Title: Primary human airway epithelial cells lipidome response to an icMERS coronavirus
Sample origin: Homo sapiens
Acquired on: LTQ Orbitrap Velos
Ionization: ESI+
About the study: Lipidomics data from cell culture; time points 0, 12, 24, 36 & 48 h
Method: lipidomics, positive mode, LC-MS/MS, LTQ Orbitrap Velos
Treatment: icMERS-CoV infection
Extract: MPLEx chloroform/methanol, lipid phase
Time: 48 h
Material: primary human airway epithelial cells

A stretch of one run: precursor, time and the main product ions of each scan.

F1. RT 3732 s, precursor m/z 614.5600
ProductMz    abundance
=========================
250.202      3
264.294      65
292.364      5
313.292      15
314.322      21
315.327      23
339.353      10
340.342      20
341.331      20
355.208      5
357.119      6
358.148      4
359.160      3
415.433      4
469.672      12
578.862      5
579.646      61
584.697      6
586.694      3
595.753      20
596.697      100
597.625      80

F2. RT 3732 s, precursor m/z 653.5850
ProductMz    abundance
=========================
95.086       3
97.102       3
109.101      2
252.268      2
253.272      3
264.269      21
265.271      15
266.256      5
282.280      31
283.283      23
300.290      29
301.294      26
318.301      13
319.304      10
335.331      3
336.334      4
617.607      19
635.618      100

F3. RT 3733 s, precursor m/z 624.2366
ProductMz    abundance
=========================
149.045      50
167.056      22
207.032      4
209.012      3
221.085      100
225.043      85
227.023      4
239.095      80
281.051      20
295.104      48
299.062      43
313.114      10
341.019      2
355.071      10
359.029      4
369.122      18

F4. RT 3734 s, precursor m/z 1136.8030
ProductMz    abundance
=========================
264.301      6
265.272      5
436.417      7
508.131      5
534.317      8
576.078      5
618.666      13
619.854      7
630.781      38
631.684      59
632.832      85
633.899      9
634.858      13
648.820      26
649.787      49
650.792      100
794.797      10
812.070      8
812.924      23
974.089      13
974.923      52
1120.498     6

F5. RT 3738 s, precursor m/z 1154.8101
ProductMz    abundance
=========================
414.243      21
506.216      24
551.398      21
552.363      100
553.225      20
574.932      29
580.222      32
594.345      30
608.451      20
650.547      31
668.732      45
692.749      20
785.634      57
818.638      21
830.851      35
975.054      19
990.984      25
992.745      49
1014.335     24
1022.959     21
1083.078     26
1137.089     70

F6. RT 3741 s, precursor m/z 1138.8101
ProductMz    abundance
=========================
484.214      15
522.517      100
534.548      16
550.334      34
552.265      41
556.351      25
562.303      49
578.449      17
583.776      15
651.710      26
652.710      40
813.051      15
828.630      19
907.887      15
973.993      15
977.078      15
999.049      15
1058.138     25
1079.112     29
1103.856     22
1118.919     16
1120.850     47

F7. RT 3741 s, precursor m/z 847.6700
ProductMz    abundance
=========================
184.049      78
185.106      13
186.053      5
660.895      6
661.716      15
662.748      100
664.663      6
685.848      3
706.769      9
787.900      10
788.705      72
789.750      12
804.712      5
809.784      2
829.756      28
830.641      7
838.743      3

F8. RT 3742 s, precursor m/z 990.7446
ProductMz    abundance
=========================
232.162      16
258.126      35
357.169      27
358.040      26
376.280      16
384.164      23
385.192      33
386.314      16
402.314      15
406.407      16
430.126      28
547.533      37
666.624      23
759.653      19
785.574      20
803.977      25
828.931      16
916.767      15
930.784      20
932.849      21
972.937      100
973.779      23

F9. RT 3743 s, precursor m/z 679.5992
ProductMz    abundance
=========================
90.935       6
90.987       6
91.083       5
106.892      8
184.074      26
198.052      6
267.083      6
277.257      8
356.300      7
441.210      9
443.827      6
495.783      7
510.284      11
511.283      13
566.349      51
567.352      100
622.417      8
623.414      34
623.788      6

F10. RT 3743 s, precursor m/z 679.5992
ProductMz    abundance
=========================
380.451      3
397.381      3
436.468      4
559.844      2
566.454      4
567.481      9
619.689      3
621.803      5
622.708      21
623.522      100
661.587      31
662.580      15

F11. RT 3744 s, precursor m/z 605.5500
ProductMz    abundance
=========================
93.070       2
95.086       14
96.089       2
97.101       10
98.105       2
109.101      11
110.105      2
111.117      5
121.101      7
122.105      2
123.117      5
135.117      6
136.120      2
137.133      3
149.133      4
165.164      2
247.243      4
264.270      2
265.254      11
266.257      7
267.270      3
605.547      100

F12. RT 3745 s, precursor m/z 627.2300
ProductMz    abundance
=========================
221.098      6
222.130      5
223.108      3
295.219      4
296.151      5
297.133      7
298.247      6
339.380      15
369.223      3
370.230      6
371.217      5
372.220      5
445.235      2
446.167      3
520.190      3
590.751      5
591.728      5
608.742      73
609.868      100

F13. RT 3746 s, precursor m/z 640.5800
ProductMz    abundance
=========================
90.925       2
95.086       4
109.101      3
156.115      2
186.778      2
195.830      3
264.269      100
265.271      4
282.280      10
283.264      9
283.285      7
284.296      6
285.842      2
292.300      53
300.291      5
301.293      5
340.292      3
357.362      3
373.946      2
604.598      7
605.522      2
622.609      61

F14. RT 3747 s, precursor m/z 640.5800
ProductMz    abundance
=========================
264.302      23
282.313      3
311.377      2
339.379      24
340.375      55
341.349      38
603.733      3
604.692      7
605.653      81
606.513      2
621.692      6
622.738      100
623.668      77

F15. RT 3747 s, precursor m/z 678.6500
ProductMz    abundance
=========================
184.074      14
440.208      2
510.285      7
565.345      20
566.348      100
621.407      7
622.411      69

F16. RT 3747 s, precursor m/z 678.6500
ProductMz    abundance
=========================
565.505      3
566.432      10
620.745      4
621.527      12
622.484      100
623.480      3
660.664      6
661.662      3

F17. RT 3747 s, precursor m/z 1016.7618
ProductMz    abundance
=========================
258.133      17
340.417      100
356.222      7
357.193      16
364.241      6
370.342      7
384.276      11
412.335      6
427.258      6
432.241      8
440.187      8
456.326      14
468.349      76
629.702      6
635.617      8
674.836      15
779.287      7
957.058      7
958.954      7
981.971      9
998.868      47
999.823      6

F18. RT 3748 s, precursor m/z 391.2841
ProductMz    abundance
=========================
91.054       3
93.070       5
95.086       9
107.085      3
109.101      5
121.101      4
135.117      3
149.023      23
292.300      10
293.304      100
391.281      77

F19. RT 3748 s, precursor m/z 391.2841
ProductMz    abundance
=========================
71.043       12
113.077      38
148.983      82
166.996      16
261.047      22
279.230      100
294.295      15
299.367      3
317.349      3
373.325      7

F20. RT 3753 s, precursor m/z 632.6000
ProductMz    abundance
=========================
264.260      13
282.251      2
368.381      3
602.650      21
614.651      100
615.459      3

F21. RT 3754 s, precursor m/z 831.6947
ProductMz    abundance
=========================
183.988      100
184.951      15
355.119      5
446.336      6
647.656      23
691.740      4
773.650      7
774.722      12
803.527      9
814.732      21
815.658      3

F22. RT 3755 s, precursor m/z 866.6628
ProductMz    abundance
=========================
184.008      100
208.077      2
550.545      2
659.687      5
681.720      6
768.764      2
779.681      5
806.693      3
807.721      17
808.677      4
848.668      7
849.821      4

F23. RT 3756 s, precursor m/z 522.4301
ProductMz    abundance
=========================
117.058      9
129.055      7
143.059      6
221.117      100
503.521      5
504.536      11

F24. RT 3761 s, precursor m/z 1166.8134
ProductMz    abundance
=========================
484.519      15
546.581      11
550.340      12
556.336      16
562.460      47
563.423      29
564.429      56
565.285      12
579.219      25
580.307      79
582.374      100
583.549      16
606.337      14
797.931      12
806.746      16
842.823      16
900.712      13
1004.982     24
1077.709     12
1079.192     18
1131.097     11
1149.170     29

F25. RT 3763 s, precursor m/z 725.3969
ProductMz    abundance
=========================
333.316      26
340.008      22
351.323      100
706.892      6
708.314      63

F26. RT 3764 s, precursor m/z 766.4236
ProductMz    abundance
=========================
184.096      6
264.315      22
292.299      9
293.297      13
377.401      10
390.284      30
400.465      5
404.218      10
466.458      7
467.441      10
586.685      54
588.848      8
604.696      15
616.720      5
625.594      33
642.645      7
643.676      7
668.698      13
707.679      51
723.573      100
748.696      35
749.735      26

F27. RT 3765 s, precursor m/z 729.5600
ProductMz    abundance
=========================
339.323      17
340.359      15
353.426      3
364.303      14
365.326      12
366.344      4
390.346      100
391.310      72
392.272      6
588.700      3
710.735      8
711.682      25
712.506      3

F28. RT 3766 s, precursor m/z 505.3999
ProductMz    abundance
=========================
151.193      8
165.216      4
193.210      6
235.221      7
253.305      5
283.150      5
337.381      3
361.437      5
389.322      2
417.169      4
419.126      3
428.196      3
431.524      4
449.510      5
461.446      3
463.549      4
469.658      11
477.718      2
487.549      100
488.403      9
490.048      3
497.284      8

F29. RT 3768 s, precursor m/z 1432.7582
ProductMz    abundance
=========================
428.881      37
529.005      35
570.654      78
644.603      39
731.751      75
814.177      35
826.897      50
848.868      45
978.465      38
1013.397     38
1043.088     85
1067.892     90
1097.587     39
1118.487     41
1178.364     38
1220.010     50
1229.175     51
1373.353     71
1398.941     100
1414.621     65
1415.557     40
1416.170     40

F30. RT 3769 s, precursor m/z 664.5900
ProductMz    abundance
=========================
339.337      8
365.327      8
551.415      3
552.411      12
607.575      15
608.495      100
609.324      2
628.685      2
629.631      26
645.797      3
646.740      47
647.675      22

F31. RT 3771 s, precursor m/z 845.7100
ProductMz    abundance
=========================
184.034      25
185.080      5
659.740      5
660.785      7
661.740      100
684.773      31
705.650      4
787.590      21
788.799      2
803.768      2
828.770      10

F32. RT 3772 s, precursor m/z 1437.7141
ProductMz    abundance
=========================
601.757      38
614.703      52
664.613      35
705.817      23
706.585      34
773.593      27
815.093      31
823.257      33
833.540      36
835.803      41
851.099      36
860.622      21
863.840      32
971.058      21
1097.310     69
1179.381     25
1187.246     26
1204.228     31
1378.445     36
1419.250     100
1419.981     52
1421.153     37

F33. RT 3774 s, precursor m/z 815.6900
ProductMz    abundance
=========================
184.020      100
185.017      16
186.008      3
797.802      19

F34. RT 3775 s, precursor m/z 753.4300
ProductMz    abundance
=========================
292.322      4
362.334      4
363.306      17
364.365      24
390.258      74
391.269      66
392.410      7
393.330      8
414.311      9
454.406      5
480.520      5
578.563      6
590.646      4
612.724      7
628.740      5
629.625      8
655.651      14
694.656      8
709.611      50
710.626      100
735.090      11
735.749      29

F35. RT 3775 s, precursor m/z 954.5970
ProductMz    abundance
=========================
90.923       5
106.897      6
117.069      11
184.074      71
201.084      5
243.889      5
261.049      7
264.131      6
264.269      14
350.152      100
356.107      10
364.166      6
378.183      86
464.223      5
498.349      6
682.129      5
761.646      5
828.747      6
849.484      6

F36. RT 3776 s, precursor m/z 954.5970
ProductMz    abundance
=========================
350.180      100
351.247      16
378.293      93
392.268      17
393.247      18
429.396      13
533.458      11
584.873      11
585.569      13
612.771      25
630.819      18
671.682      19
689.586      10
760.680      16
823.848      13
859.668      34
894.272      11
894.995      30
907.804      11
936.262      59
936.967      76
937.827      21

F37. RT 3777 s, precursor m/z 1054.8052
ProductMz    abundance
=========================
370.302      11
403.425      12
424.345      22
426.243      50
447.330      17
452.336      15
466.320      19
467.421      20
468.326      95
480.525      12
587.634      12
603.749      20
611.942      22
633.961      12
747.644      19
774.789      13
952.118      17
994.807      25
996.368      12
1025.829     13
1037.100     100
1038.203     15

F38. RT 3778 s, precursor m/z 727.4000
ProductMz    abundance
=========================
333.371      26
334.318      16
335.362      10
339.978      16
341.000      13
341.997      26
349.891      3
351.357      100
352.362      60
353.420      50
363.287      2
364.345      7
708.091      7
708.884      19
709.689      60
710.415      70

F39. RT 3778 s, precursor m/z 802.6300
ProductMz    abundance
=========================
183.998      35
659.672      6
660.713      13
661.700      100
759.665      2

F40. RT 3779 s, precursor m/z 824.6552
ProductMz    abundance
=========================
184.015      64
641.618      4
644.738      3
683.671      100
765.591      24
781.640      10
806.733      4

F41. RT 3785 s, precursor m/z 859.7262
ProductMz    abundance
=========================
184.038      100
325.235      4
339.236      2
429.349      3
533.412      2
547.474      2
674.775      27
696.888      3
697.802      10
781.578      2
799.935      3
801.739      5
841.913      17

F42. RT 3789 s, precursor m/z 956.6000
ProductMz    abundance
=========================
184.074      5
252.269      15
264.269      100
282.279      13
292.301      3
368.387      3
616.641      5

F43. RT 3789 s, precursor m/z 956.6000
ProductMz    abundance
=========================
264.234      49
282.342      2
350.119      3
353.131      3
356.145      4
370.167      3
561.671      3
602.758      5
614.759      97
615.684      3
616.704      13
618.541      3
632.732      100
633.720      6
794.798      14
859.009      2
861.611      7
896.861      3
937.935      5
939.038      13
939.982      2

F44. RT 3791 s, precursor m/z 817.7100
ProductMz    abundance
=========================
184.028      100
185.006      17
186.010      7
632.586      26
676.773      3
799.776      21

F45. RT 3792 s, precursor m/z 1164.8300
ProductMz    abundance
=========================
504.366      15
510.360      20
522.413      15
555.756      22
560.514      19
562.315      100
578.422      99
604.047      19
660.765      29
678.546      64
840.962      26
898.924      23
958.814      17
994.270      18
1001.819     19
1003.068     26
1012.777     29
1021.808     17
1046.074     24
1105.011     18
1147.004     72
1156.788     30

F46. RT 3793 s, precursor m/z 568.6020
ProductMz    abundance
=========================
267.236      18
268.239      18
300.318      56
312.319      36
368.431      31
549.663      21
550.672      100
551.679      28

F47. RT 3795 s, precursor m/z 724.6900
ProductMz    abundance
=========================
333.409      23
340.046      18
350.248      5
351.385      100
352.066      3
386.385      2
666.702      9
681.658      8
689.771      3
706.716      9
707.751      21
708.520      42

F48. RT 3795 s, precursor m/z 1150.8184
ProductMz    abundance
=========================
516.622      17
520.612      22
522.425      100
530.200      17
538.418      17
547.409      46
548.546      72
562.551      31
564.378      18
566.500      18
645.852      40
646.632      97
662.491      21
663.474      15
664.717      62
808.762      16
813.927      15
842.826      16
988.837      23
1092.867     27
1130.139     18
1133.005     39

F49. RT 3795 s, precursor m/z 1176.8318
ProductMz    abundance
=========================
117.069      17
211.826      17
216.758      21
220.937      20
279.020      22
330.228      22
456.699      20
627.188      23
646.135      20
656.948      19
872.875      16
1014.741     100
1071.928     17
1151.313     48

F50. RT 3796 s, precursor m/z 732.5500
ProductMz    abundance
=========================
184.051      100
339.387      6
340.291      9
341.296      6
364.250      14
365.267      17
366.261      8
367.303      4
368.349      6
369.337      2
392.321      37
393.299      56
394.305      34
591.611      70
713.691      7
714.732      25
715.753      3

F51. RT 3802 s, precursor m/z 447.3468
ProductMz    abundance
=========================
85.105       22
99.099       15
141.083      68
149.021      3
287.327      3
289.094      100
307.187      32
429.526      4
431.239      9

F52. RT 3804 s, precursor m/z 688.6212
ProductMz    abundance
=========================
670.716      100
671.622      50

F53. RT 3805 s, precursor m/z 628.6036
ProductMz    abundance
=========================
262.254      3
264.259      100
265.039      3
382.396      7
598.638      2
600.700      10
610.687      20

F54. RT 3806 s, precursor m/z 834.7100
ProductMz    abundance
=========================
184.101      100
185.072      18
283.268      27
390.334      3
445.484      3
533.451      3
649.838      3
651.769      6
654.823      2
693.772      6
747.730      5
775.189      3
775.791      21
816.821      25
817.672      3

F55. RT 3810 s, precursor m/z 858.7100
ProductMz    abundance
=========================
184.019      100
185.020      14
673.647      82
674.755      3
696.762      7
799.737      3
800.735      6
840.809      66
841.740      2

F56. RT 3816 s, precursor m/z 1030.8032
ProductMz    abundance
=========================
308.310      13
371.163      7
402.381      8
426.226      12
428.308      62
442.284      9
454.296      66
603.719      9
625.723      16
640.721      11
686.789      7
687.742      72
721.746      8
723.641      100
749.799      16
879.038      9
935.746      7
971.043      9
995.298      8
998.963      7
1012.960     28
1013.906     10

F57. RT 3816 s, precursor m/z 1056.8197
ProductMz    abundance
=========================
356.290      11
426.291      4
441.511      5
442.389      5
452.210      4
454.244      100
455.300      4
468.321      21
469.267      5
470.329      7
482.333      10
496.315      9
749.741      5
757.673      5
801.583      6
881.828      9
909.890      13
999.342      6
1003.753     5
1039.048     17
1040.080     8
1049.007     7

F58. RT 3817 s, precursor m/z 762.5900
ProductMz    abundance
=========================
184.028      100
184.998      17
186.039      7
281.034      10
282.003      8
283.023      16
284.019      5
285.150      4
343.055      3
357.070      3
430.129      3
431.107      9
432.086      6
433.066      6
504.195      4
505.146      18
506.149      13
507.141      18
577.676      9
621.693      3
664.779      3
745.026      7

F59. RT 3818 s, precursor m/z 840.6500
ProductMz    abundance
=========================
184.052      100
184.872      7
633.789      2
655.667      18
699.750      3
780.873      4
781.657      17
782.741      6
822.853      12

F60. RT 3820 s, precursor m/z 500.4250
ProductMz    abundance
=========================
483.365      100

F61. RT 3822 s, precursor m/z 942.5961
ProductMz    abundance
=========================
249.201      12
263.158      8
275.191      7
325.235      18
330.262      12
353.197      34
356.203      50
379.322      13
429.378      22
457.312      47
483.353      24
561.408      45
587.453      8
691.474      58
769.597      100
830.803      8
879.780      7
882.968      7
907.919      7
923.987      20
924.978      35
925.870      9

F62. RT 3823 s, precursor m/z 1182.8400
ProductMz    abundance
=========================
433.349      19
474.530      16
554.545      18
570.422      17
574.511      18
578.392      28
580.509      45
596.425      37
696.861      16
731.785      18
759.719      35
813.949      20
838.919      21
858.701      22
896.857      15
916.694      21
1020.975     20
1076.766     19
1123.211     35
1147.229     23
1165.094     100
1165.981     17

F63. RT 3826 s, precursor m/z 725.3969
ProductMz    abundance
=========================
333.351      9
334.380      20
337.348      14
340.086      23
341.121      6
351.365      35
352.375      94
363.304      25
364.263      100
388.273      9
390.278      58
453.427      6
579.699      8
594.780      5
608.831      7
666.583      20
667.533      14
682.534      10
683.683      6
707.584      13
708.607      65
709.416      63
